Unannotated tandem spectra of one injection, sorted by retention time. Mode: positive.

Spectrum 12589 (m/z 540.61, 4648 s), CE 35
534.62:999 522.71:58 540.90:25 326.76:22

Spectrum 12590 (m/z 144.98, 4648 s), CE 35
144.44:999

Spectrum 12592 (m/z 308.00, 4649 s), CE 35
264.92:999 286.83:709 279.75:700 298.68:305 221.80:224

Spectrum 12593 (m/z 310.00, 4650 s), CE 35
255.71:999 291.71:698 209.27:626 282.35:361 283.15:233

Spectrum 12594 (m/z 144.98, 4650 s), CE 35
144.47:999 145.45:52

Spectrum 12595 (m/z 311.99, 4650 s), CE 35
293.75:999 291.17:424 303.15:346 262.02:258 301.89:134 270.87:114

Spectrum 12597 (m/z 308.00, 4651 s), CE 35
279.76:999 289.88:663 271.17:135

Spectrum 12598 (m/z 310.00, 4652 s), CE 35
282.04:999 288.96:698 267.72:672 265.75:551 291.86:405 291.13:214 251.77:148

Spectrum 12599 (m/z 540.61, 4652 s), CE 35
534.63:999 522.73:55 540.91:24 326.74:21

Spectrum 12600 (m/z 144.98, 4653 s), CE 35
144.47:999

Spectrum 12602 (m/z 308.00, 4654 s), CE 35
307.60:999 289.71:1 192.05:1 290.94:1 266.18:1

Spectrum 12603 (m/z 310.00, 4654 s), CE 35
291.77:999 289.13:975 251.74:959 192.90:646 293.10:575 282.75:338

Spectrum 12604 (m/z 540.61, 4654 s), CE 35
534.66:999 522.67:54 540.79:30 326.86:29

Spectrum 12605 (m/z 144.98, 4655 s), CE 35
144.44:999 145.47:48

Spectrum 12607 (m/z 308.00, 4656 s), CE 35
289.98:999 279.01:81

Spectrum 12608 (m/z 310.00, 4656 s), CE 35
291.93:999 293.08:806

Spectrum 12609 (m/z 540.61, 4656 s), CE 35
534.63:999 522.80:58 326.85:27 540.88:20

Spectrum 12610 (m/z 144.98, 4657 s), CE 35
144.47:999

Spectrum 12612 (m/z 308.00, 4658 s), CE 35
290.07:999 249.79:397 111.85:248 174.97:131

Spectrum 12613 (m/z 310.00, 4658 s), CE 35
291.69:999 281.93:937 273.75:914 297.87:847 282.72:841 251.90:760 250.96:397 268.92:208

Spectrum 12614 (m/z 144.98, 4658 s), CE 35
144.46:999

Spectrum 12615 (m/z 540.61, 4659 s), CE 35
534.62:999 522.67:55 326.77:23 540.77:22

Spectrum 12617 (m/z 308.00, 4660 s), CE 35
289.88:999 279.71:450

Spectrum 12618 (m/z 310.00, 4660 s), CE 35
268.74:999 281.72:910 289.10:600 307.98:84 299.68:83

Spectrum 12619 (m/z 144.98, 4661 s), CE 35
144.49:999 145.47:42

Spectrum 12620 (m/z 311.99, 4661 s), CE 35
291.18:999 293.84:816 284.77:585 171.88:317

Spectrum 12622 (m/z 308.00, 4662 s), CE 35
298.96:999 266.23:203

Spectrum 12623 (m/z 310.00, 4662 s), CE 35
299.23:999 289.70:349 245.85:293 291.77:113 250.76:103

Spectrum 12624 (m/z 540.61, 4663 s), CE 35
534.63:999 522.81:42 536.45:25 540.84:25 326.82:22

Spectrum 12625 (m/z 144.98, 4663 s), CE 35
144.44:999

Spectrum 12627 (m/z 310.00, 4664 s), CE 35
291.87:999 274.33:466

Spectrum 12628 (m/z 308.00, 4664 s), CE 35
290.75:999 289.77:635 279.73:322

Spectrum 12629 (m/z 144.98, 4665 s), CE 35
144.48:999 145.47:52

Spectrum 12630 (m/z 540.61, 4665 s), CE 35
534.67:999 522.68:54 326.84:23

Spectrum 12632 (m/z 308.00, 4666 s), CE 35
289.82:999 279.74:395 289.16:208 258.75:192 266.32:186 187.87:176

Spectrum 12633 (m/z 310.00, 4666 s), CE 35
291.71:999 292.81:608 301.90:210 246.04:59

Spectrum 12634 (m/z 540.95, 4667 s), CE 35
534.66:999 536.09:39 540.84:33 522.72:31 523.75:23

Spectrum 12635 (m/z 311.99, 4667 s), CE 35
293.81:999 275.85:421 295.01:302 247.76:242

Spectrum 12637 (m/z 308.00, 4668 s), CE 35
289.68:999 290.71:587 279.27:505 294.04:395 277.84:314 279.87:211 229.89:159

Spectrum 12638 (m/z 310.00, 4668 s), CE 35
288.87:999 281.76:762 265.73:400 289.84:396 221.77:321 252.04:235

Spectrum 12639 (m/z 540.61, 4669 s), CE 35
534.62:999 522.77:47 540.92:31 326.80:26

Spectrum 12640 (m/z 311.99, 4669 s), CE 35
293.93:999 291.96:907 273.29:741 234.92:344 271.23:138

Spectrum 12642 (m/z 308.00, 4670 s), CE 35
289.84:999 255.05:437 290.84:136

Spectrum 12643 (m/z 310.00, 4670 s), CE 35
282.84:999 291.84:571 256.87:407 292.98:212

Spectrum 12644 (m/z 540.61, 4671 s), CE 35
534.56:999 535.46:59 522.84:44 536.39:28 540.93:24 326.84:24

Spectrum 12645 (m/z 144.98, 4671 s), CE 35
144.46:999 145.45:51

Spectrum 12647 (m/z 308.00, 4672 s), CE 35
287.74:999 266.73:400 272.80:80

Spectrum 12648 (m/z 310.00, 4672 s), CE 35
279.76:999 281.71:464 275.84:431 290.88:343

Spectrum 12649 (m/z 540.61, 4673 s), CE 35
534.60:999 522.68:50 535.93:30 326.85:20

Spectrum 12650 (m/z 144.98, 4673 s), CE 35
144.46:999

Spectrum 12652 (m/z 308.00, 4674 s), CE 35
208.96:999 289.14:362 280.80:353 287.76:222

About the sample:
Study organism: Solanum lycopersicum
Acquired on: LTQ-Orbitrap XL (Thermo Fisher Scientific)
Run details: dev stage: stage 2 fruit; cultivar: Micro-Tom; ecotype: Micro-Tom
Title: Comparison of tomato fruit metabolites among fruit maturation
